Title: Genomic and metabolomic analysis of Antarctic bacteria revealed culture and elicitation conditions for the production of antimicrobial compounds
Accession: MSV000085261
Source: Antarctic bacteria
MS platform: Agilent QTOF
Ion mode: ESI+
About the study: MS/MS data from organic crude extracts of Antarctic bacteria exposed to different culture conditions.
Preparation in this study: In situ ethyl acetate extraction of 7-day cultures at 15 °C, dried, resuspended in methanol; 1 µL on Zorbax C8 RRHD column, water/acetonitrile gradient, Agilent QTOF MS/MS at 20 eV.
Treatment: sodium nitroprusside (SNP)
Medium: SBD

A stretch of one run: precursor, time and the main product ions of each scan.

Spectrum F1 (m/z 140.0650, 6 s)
53.0033	3
57.9333	4
80.9925	6
81.0547	4
96.0780	42
96.9200	3
111.8944	2
122.0533	4
131.9713	4
140.0679	100

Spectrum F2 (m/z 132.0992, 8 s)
53.0372	5
58.0655	100
59.0721	15
77.0404	17

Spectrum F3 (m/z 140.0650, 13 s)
70.0617	3
74.0966	5
83.0491	4
83.9275	2
85.9385	3
96.0779	35
96.9347	4
112.8736	3
113.9669	3
140.0676	100

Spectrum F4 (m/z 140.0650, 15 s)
51.9398	3
53.0012	3
57.0690	4
96.0790	58
97.0819	11
97.9309	3
98.0691	7
102.9466	4
113.9640	3
140.0687	100

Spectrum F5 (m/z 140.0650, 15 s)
53.9396	60
55.9355	74
56.9644	36
60.9850	100
62.9833	25
71.0593	5
95.9155	19
106.9465	69

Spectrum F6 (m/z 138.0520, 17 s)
53.0392	9
55.9359	9
78.0361	30
81.0528	8
81.9374	38
92.0489	47
93.0515	19
94.0667	56
96.0781	32
138.0550	100

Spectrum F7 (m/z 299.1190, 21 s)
71.0466	10
123.0528	100
124.0388	15
124.0560	32
127.0351	22
195.9653	8
202.9286	5
251.0705	12
267.0954	14
282.1233	5

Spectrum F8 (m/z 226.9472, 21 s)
156.0748	100
163.0562	24
200.0383	24
211.1169	22

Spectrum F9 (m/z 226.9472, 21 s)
68.9686	26
83.0711	33
106.0723	27
108.0410	68
121.0516	45
122.0570	22
139.0124	62
157.0772	34
164.1059	47
171.0575	100

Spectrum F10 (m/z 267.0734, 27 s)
126.0542	24
136.0576	40
156.0279	17
176.0494	23
195.0253	22
203.0797	30
233.0552	30
249.0296	17
253.0586	17
267.0726	100

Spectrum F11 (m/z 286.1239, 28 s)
89.0238	2
110.0581	13
111.0625	3
127.0376	2
210.9602	1
241.0697	2
254.0983	5
270.9644	1
271.0833	1
286.1260	100

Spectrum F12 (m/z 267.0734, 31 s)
93.0395	5
176.0527	73
177.0525	11
201.0762	5
203.0758	100
204.0806	17
242.0956	5
267.0733	69

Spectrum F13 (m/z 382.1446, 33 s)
53.0369	13
71.0473	11
97.0258	28
109.0275	12
122.0223	46
133.0853	10
160.0728	18
188.0693	100
189.0745	10
206.0778	31

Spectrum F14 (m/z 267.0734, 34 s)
159.0229	2
195.9582	2
197.0166	2
203.0723	22
204.0744	2
205.0867	6
207.0118	2
249.0840	2
252.0754	3
267.0712	100

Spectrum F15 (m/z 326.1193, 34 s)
69.0279	3
127.0335	2
150.0474	12
174.0571	3
203.0263	1
236.1127	3
254.0329	2
285.1036	3
311.0541	2
326.1167	100

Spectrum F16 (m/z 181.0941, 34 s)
70.0619	3
84.0385	8
122.0520	4
124.0669	3
125.0149	3
125.0615	3
138.0826	5
153.0931	4
155.1118	3
181.0909	100

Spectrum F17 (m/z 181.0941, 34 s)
56.0516	9
70.0628	33
72.0743	8
83.0445	11
84.0396	16
99.0858	19
121.0691	9
125.0660	46
155.1149	12
181.0906	100

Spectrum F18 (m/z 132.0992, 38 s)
50.0135	7
51.0220	11
52.9987	5
53.0372	8
58.0648	100
59.0706	15
64.0288	7
65.0375	5
77.0363	13
91.0507	5

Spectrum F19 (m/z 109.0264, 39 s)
51.0222	44
53.0377	100
55.0392	22
55.9329	34
56.9386	18
63.0205	18
67.0406	14
76.0145	34
80.0510	13
81.9369	14

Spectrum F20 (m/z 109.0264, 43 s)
51.0223	4
53.0375	100
54.0398	17
80.0473	5
81.0324	75
81.9362	7
82.0378	5
83.0493	4
84.0402	4
109.0257	58

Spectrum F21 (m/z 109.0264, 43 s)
50.0124	79
51.0216	89
52.0253	23
53.0358	100
55.0253	24
55.9333	31
56.9400	13
67.0391	14
80.0450	19
95.0087	19

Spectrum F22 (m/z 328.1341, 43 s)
85.0646	2
146.0176	2
152.0679	4
153.0661	2
241.0521	3
270.9924	2
310.1261	2
311.1227	1
312.0302	2
328.1356	100

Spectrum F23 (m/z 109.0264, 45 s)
50.0131	16
51.0239	32
52.0285	14
53.0381	100
54.0401	15
54.9845	19
55.0137	39

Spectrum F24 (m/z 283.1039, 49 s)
82.0617	76
109.0280	74
109.0450	71
122.0270	80
130.0639	85
155.0500	83
164.9555	68
168.0830	81
184.0713	84
219.0832	100

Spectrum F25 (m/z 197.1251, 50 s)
84.0294	26
86.0842	100
87.0846	29
127.0321	28
141.0490	32
141.0875	23
152.0938	44
169.0769	17
169.1174	72
170.1194	28

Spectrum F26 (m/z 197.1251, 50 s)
53.0276	17
56.0384	18
58.0503	17
66.0276	28
69.0570	100
84.0315	62
84.0647	22
85.0262	33
86.0496	21
86.0823	35

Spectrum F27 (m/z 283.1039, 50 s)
81.0549	44
99.0291	30
130.0519	29
134.0476	35
163.0237	45
187.0699	43
192.0801	63
219.0944	100
221.0598	35
249.0916	28

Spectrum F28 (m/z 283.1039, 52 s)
89.0487	19
134.0771	10
135.0692	10
172.0576	7
192.0744	21
197.0537	8
219.0988	100
220.1022	19
239.0658	8
240.1591	7

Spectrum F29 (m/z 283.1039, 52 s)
136.0116	32
164.0410	45
174.9903	38
192.0711	76
195.0784	57
211.0695	51
219.0951	94
239.0685	100
265.1340	49
267.0698	61

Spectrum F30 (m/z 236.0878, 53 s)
55.0051	12
78.0207	10
91.0379	7
95.0220	12
103.0403	11
106.0515	14
120.0264	14
122.0466	11
134.0455	100
146.0431	14

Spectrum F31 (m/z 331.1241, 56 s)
71.0441	2
97.0215	4
115.0501	2
169.0670	41
170.0684	3
313.1092	26
314.1140	3
331.1200	100

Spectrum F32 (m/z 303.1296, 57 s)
195.0765	20
197.0587	6
206.0716	4
207.0731	8
224.0793	5
262.0953	6
285.1099	100
286.1119	19
287.0714	4

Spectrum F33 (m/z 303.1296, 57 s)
61.0179	10
140.0391	5
167.0457	6
168.0649	5
169.0623	5
182.0694	7
193.0623	5
195.0795	100
196.0811	17
207.0795	6

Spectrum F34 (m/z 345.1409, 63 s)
53.0379	7
61.0254	8
69.0318	9
98.0583	6
127.0397	6
169.0743	100
170.0743	23
170.0875	10
182.0792	6
183.0923	9

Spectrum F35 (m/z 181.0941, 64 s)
68.0179	8
70.0368	45
80.0158	7
84.0151	24
107.0265	8
111.0108	11
125.0362	100
126.0399	15
135.0548	7
153.0648	13

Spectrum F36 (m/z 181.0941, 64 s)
53.0106	78
70.0367	100
71.0370	17
77.0044	29
84.0166	68
84.0526	30
121.9851	20
125.0349	25
127.0184	30
166.0338	14

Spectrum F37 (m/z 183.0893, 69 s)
70.0630	89
71.0657	18
71.0817	18
72.0785	13
86.0918	26
97.0585	8
115.0511	15
138.1257	45
155.1488	7
183.0877	100

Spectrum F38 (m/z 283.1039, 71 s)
140.0490	14
167.0590	100
168.0652	19
169.0730	24
193.0742	16
206.0826	12
207.0923	12
211.0846	18
222.0746	6
235.0809	4

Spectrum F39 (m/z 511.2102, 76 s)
247.0947	9
320.1257	27
348.1158	23
351.1571	9
354.1485	42
376.1387	11
381.1595	12
483.1913	100
484.1931	18
494.1734	9

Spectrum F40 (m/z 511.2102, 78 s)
252.0436	48
310.0723	29
348.0966	100
412.1431	63
451.1071	55
479.1319	39
480.2057	31
484.1660	67
493.1820	18
496.2048	56

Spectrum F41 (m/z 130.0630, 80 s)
51.0219	84
52.0236	9
58.0641	30
65.0381	21
73.0259	9
77.0373	100
78.0404	6
101.0361	5
103.0569	16
127.0377	5

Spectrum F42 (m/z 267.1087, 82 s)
72.0521	16
167.0262	38
194.0428	20
195.0162	17
211.0493	70
212.0536	22
212.0876	14
223.0505	100
224.0539	37
249.0646	49

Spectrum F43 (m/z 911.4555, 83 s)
911.4649	100
911.7120	1

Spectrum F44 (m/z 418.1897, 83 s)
150.0603	7
206.0050	5
273.0952	7
305.0727	36
306.0774	6
319.0888	100
320.0952	15
324.0382	6
401.1507	10
401.1732	6

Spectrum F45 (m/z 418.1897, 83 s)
58.0363	31
86.0654	19
91.0230	30
107.0301	30
124.0455	29
167.0779	16
185.0740	14
206.0065	100
209.0659	26
319.0955	25

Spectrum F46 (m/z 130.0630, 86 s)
58.0561	15
59.0668	16
73.0178	31
77.0294	100
86.0887	24
103.0435	69
104.0422	18
117.0469	18
118.0531	27
128.0353	14

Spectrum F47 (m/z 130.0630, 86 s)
51.0141	49
52.0179	9
58.0562	42
65.0298	5
77.0286	100
78.0318	7
89.0261	5
102.0367	9
103.0429	8
105.0392	4

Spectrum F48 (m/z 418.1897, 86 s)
70.0554	3
167.0025	1
205.1150	1
207.0984	2
216.0536	1
303.1214	1
305.1014	3
379.1286	1
388.1219	1
418.1849	100

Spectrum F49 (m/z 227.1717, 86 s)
70.0564	37
86.0867	100
87.0897	9
97.0728	5
126.0786	4
146.0091	6
154.1462	12
182.1424	11
183.1443	10
199.1673	35

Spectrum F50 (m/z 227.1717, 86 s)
57.0395	7
57.0600	7
68.0381	7
69.0601	16
70.0563	100
72.0357	10
77.0294	6
86.0863	49
115.0437	8
130.0528	6

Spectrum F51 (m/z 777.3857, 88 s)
217.1268	1
229.1557	1
287.1122	1
406.1903	1
503.2378	2
531.2401	2
532.2413	2
540.2753	2
759.3857	4
777.3946	100

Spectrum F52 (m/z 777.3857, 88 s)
70.0630	6
229.1567	6
259.1167	5
287.1122	5
503.2344	7
531.2335	10
539.1611	5
759.3815	30
760.3887	15
777.3948	100

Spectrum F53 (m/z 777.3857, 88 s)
70.0631	39
202.0961	63
229.1539	51
259.1170	28
277.1239	19
287.1127	100
503.2367	50
504.2360	23
531.2321	37
549.2419	21

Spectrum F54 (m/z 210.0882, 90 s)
72.0478	33
86.0692	45
126.0237	31
157.0567	20
165.0324	41
168.0404	18
175.0061	37
182.0602	100
196.0557	27
208.0534	19

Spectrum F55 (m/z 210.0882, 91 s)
80.0165	42
100.9928	46
115.0216	79
141.0404	23
165.0315	90
167.0391	83
180.0464	31
181.0524	100
182.0591	77
183.0579	25

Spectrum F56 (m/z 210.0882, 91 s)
80.0208	13
115.0224	58
128.0291	15
140.0143	12
141.0404	24
166.0339	18
167.0396	52
168.0400	25
180.0453	100
181.0558	12

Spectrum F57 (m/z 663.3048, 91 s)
118.0497	100
229.1093	61
320.8203	35
465.1912	79
516.1364	38
587.2034	67
642.2995	50
645.0730	84
646.2491	44
649.1798	40

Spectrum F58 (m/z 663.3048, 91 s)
70.0357	100
140.0352	82
328.1893	61
353.1279	57
404.1786	62
537.1501	92
575.2308	79
591.2455	90
619.3295	46
635.1506	54

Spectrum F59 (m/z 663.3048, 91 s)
110.0366	17
243.1002	9
344.0972	10
345.1039	8
439.1270	9
465.1730	8
537.2285	10
635.2932	10
636.2928	16
663.2961	100

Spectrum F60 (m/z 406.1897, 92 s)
237.0885	20
264.1224	5
274.0677	7
291.0404	7
295.1210	5
307.0892	100
308.0933	12
309.0486	7
310.0363	7
339.1368	5

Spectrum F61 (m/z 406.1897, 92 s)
70.0330	28
72.0516	32
140.0314	36
153.0644	35
206.0437	29
221.0375	33
263.0473	100
305.0506	32
307.0889	65
307.1028	45

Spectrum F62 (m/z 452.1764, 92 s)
59.0231	23
132.0728	12
191.0150	26
196.0032	19
208.0631	14
239.0493	15
324.1608	19
339.0611	100
340.0624	17
435.1276	12

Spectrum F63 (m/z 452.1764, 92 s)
86.0661	9
138.0195	9
154.0459	7
176.0287	5
251.1023	24
283.1588	6
294.1030	5
339.0638	100
340.0682	14
341.0736	6

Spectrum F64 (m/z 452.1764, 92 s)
70.0379	38
86.0676	50
125.9979	26
138.0191	40
147.9998	22
154.0488	25
196.0021	47
242.0056	60
251.1007	60
339.0623	100

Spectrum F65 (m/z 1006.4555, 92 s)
265.1053	88
488.1912	85
527.2583	100
918.0381	83

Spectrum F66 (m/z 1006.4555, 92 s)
406.1496	100

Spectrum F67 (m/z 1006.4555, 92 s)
578.1642	53
766.3787	53
934.4821	100
935.4767	50
979.4681	50

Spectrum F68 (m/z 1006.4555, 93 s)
934.4667	1
1006.4669	100

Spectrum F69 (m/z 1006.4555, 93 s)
190.0701	1
257.2268	1
359.4386	1
560.2603	1
1006.4676	100

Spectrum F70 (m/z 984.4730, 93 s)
337.2240	2
380.2094	1
496.2364	1
609.3334	1
645.2654	1
803.4199	1
870.4288	1
966.4873	1
967.4632	2
984.4830	100

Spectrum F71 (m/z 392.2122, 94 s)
148.0396	8
149.0661	7
200.0965	7
205.1301	33
222.0771	10
233.1272	100
234.1255	15
259.1340	8
261.0841	7
281.1155	8

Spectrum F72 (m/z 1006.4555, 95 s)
400.1729	1
476.2198	2
479.1952	1
479.3102	2
576.2297	1
591.2773	1
989.3248	1
1000.5900	1
1001.3586	1
1006.4682	100

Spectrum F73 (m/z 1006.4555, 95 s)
383.2280	4
477.2046	2
477.2370	2
478.2055	2
478.2459	2
479.2324	2
480.2175	2
715.7823	4
797.3248	2
1006.4662	100

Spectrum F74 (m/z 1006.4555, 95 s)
95.0357	3
247.1247	4
478.1897	4
479.1733	3
551.2577	4
552.2396	4
561.2336	2
934.4676	2
978.4632	3
1006.4675	100

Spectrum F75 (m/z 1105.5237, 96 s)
1035.9967	1
1105.5364	100

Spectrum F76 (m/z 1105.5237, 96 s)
233.1246	1
682.2601	1
683.2695	1
1105.5347	100

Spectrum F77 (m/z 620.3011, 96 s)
229.1503	2
239.1134	2
245.0959	1
267.1143	3
364.1619	2
392.1607	11
393.1594	4
602.2980	7
603.2950	2
620.3088	100

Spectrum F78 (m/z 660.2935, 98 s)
239.1319	2
382.1705	2
388.1608	2
404.1603	1
547.2084	3
643.3265	1
660.3015	100

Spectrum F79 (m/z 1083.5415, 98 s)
183.1497	1
337.2184	1
365.2146	2
572.2802	1
609.3405	1
772.3942	1
839.4205	1
1055.5364	1
1066.5315	1
1083.5541	100

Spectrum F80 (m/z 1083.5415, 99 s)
70.0648	1
211.1391	1
335.1828	1
382.2477	1
577.2946	1
1055.5549	1
1083.5560	100

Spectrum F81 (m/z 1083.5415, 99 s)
183.1449	1
211.1368	1
365.2136	1
577.2987	1
676.3572	1
823.4200	1
839.4240	1
985.4654	1
1056.5422	1
1083.5551	100

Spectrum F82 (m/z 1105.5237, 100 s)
324.7689	1
516.2738	1
770.1934	1
1105.5376	100

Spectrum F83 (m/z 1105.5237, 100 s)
446.2087	1
599.2626	1
632.3434	1
644.3529	1
648.2843	1
865.5002	1
1033.5537	1
1034.5479	1
1105.5366	100

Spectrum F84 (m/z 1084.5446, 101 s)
330.1776	14
337.2249	23
338.2237	31
365.2219	22
475.2317	16
528.2615	13
578.3012	14
720.3547	21
1056.5416	16
1084.5551	100

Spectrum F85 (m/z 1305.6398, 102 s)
1305.6525	100

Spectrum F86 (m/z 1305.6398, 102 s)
1305.6548	100

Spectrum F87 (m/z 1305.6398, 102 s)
331.1748	1
783.3809	1
1278.6816	1
1305.6525	100

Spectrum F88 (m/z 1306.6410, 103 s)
270.7151	1
784.3640	1
799.4181	2
909.4466	1
1277.6934	2
1301.1699	1
1301.6210	1
1303.2393	1
1306.6549	100

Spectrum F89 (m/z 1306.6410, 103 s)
628.3485	1
654.2758	2
709.3740	1
767.3649	2
771.4065	1
785.4005	1
853.3240	1
1247.2241	5
1278.6691	1
1306.6575	100

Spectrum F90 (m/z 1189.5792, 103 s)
570.2958	1
594.3147	2
626.3480	1
642.3018	1
706.5330	1
779.3589	1
911.9680	1
937.1232	1
1178.4341	1
1189.5885	100

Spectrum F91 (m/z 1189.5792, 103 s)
350.7814	3
357.2099	3
480.2814	4
627.2049	2
664.2186	2
698.3446	3
985.4576	2
1153.8975	2
1172.6250	3
1189.5922	100

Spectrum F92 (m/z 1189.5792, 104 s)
262.1253	3
372.1789	2
557.2828	4
661.2899	3
676.2915	2
686.3167	4
807.3644	2
1076.5006	4
1172.6101	3
1189.5872	100

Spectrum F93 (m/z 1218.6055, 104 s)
527.2837	1
1146.6101	1
1190.6174	1
1218.6202	100

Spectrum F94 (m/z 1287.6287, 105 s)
1287.6467	100

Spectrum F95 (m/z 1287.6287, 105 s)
1287.6479	100

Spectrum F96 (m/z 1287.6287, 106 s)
177.0767	1
532.2402	1
895.4190	1
926.3693	1
1211.1110	1
1228.6761	1
1279.8048	1
1287.6409	100

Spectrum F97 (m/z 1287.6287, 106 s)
1243.6591	1
1259.6294	1
1282.7877	1
1287.6455	100

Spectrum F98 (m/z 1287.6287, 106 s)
173.0727	1
220.0920	1
393.1843	1
947.9164	1
1257.5989	1
1259.6229	1
1270.6304	1
1279.4575	1
1287.6429	100

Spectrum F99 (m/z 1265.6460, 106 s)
315.6839	2
416.4118	2
466.2548	2
581.3339	1
609.3157	1
657.3286	2
1161.5005	2
1181.5336	1
1259.4880	2
1265.6576	100

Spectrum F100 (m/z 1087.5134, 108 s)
283.0433	1
736.3246	1
1087.5282	100

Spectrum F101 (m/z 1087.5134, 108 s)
1059.5139	100

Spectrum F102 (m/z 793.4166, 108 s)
229.1503	2
327.1431	4
355.1353	6
356.1457	3
439.2885	9
565.2827	5
566.2766	2
775.4097	5
776.4202	3
793.4284	100

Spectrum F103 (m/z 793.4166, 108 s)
229.1534	40
327.1427	29
355.1365	100
356.1394	41
439.2912	73
440.2958	26
565.2777	61
775.4120	38
776.4102	27
793.4255	87

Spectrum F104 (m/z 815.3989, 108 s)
237.0477	1
349.1223	1
381.8707	1
630.2856	1
702.3140	1
800.4449	1
815.4059	100

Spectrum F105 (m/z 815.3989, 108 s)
131.0644	1
462.2728	1
527.9103	2
544.2579	1
559.2598	1
605.2691	1
702.3099	1
702.3547	2
774.6079	1
815.4066	100

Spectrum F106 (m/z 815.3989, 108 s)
320.1883	3
325.0689	3
349.1229	11
461.2720	9
462.2631	3
540.2015	3
702.3211	27
703.3198	13
798.3826	4
815.4059	100

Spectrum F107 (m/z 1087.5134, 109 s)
819.0759	1
1046.5426	2
1069.5769	1
1087.5237	100

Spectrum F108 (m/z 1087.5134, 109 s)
66.0893	1
227.0565	3
273.0645	5
584.2761	4
776.1438	2
783.6855	1
1059.5029	1
1071.5907	2
1081.4951	1
1087.5215	100

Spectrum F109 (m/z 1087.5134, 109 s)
270.1171	4
589.2604	2
703.6859	3
725.2354	2
937.4444	7
1058.1973	4
1059.5107	4
1060.5062	7
1082.0366	2
1087.5206	100

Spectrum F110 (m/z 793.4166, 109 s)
229.1557	10
242.0617	7
327.1469	5
355.1373	9
355.1767	14
566.3007	5
567.8038	6
646.3041	8
775.4045	5
793.4216	100

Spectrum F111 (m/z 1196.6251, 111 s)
166.0861	1
245.1238	1
311.1319	1
337.2261	1
366.2044	1
771.4218	1
1189.0698	1
1189.4152	1
1191.0356	1
1196.6338	100

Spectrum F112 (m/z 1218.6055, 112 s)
232.8151	1
307.1547	4
755.7139	1
879.4528	2
901.4237	2
1056.8933	3
1208.2241	1
1211.9075	1
1216.4591	1
1218.6127	100

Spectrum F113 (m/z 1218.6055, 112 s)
222.0773	5
549.3262	5
900.3675	7
1025.5763	6
1106.5581	8
1106.5956	6
1107.5243	4
1146.5100	4
1190.6328	4
1218.6094	100

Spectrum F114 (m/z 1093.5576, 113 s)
353.1868	11
383.2155	16
483.2476	6
556.2072	7
718.2603	7
830.7374	10
912.2970	7
1064.3372	13
1076.5197	7
1093.5608	100

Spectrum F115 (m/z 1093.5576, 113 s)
96.0424	15
337.2233	19
571.2997	16
583.2055	13
589.2555	13
606.2003	14
735.2938	18
844.4379	10
922.3943	15
1093.5632	100

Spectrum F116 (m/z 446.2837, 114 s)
76.0391	100
125.0968	4
296.1244	4
353.2415	8
428.2771	4
446.2856	89

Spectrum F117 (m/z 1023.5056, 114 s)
1023.4029	1
1023.5142	100

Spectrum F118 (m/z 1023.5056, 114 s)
1023.5159	100
1023.8786	1
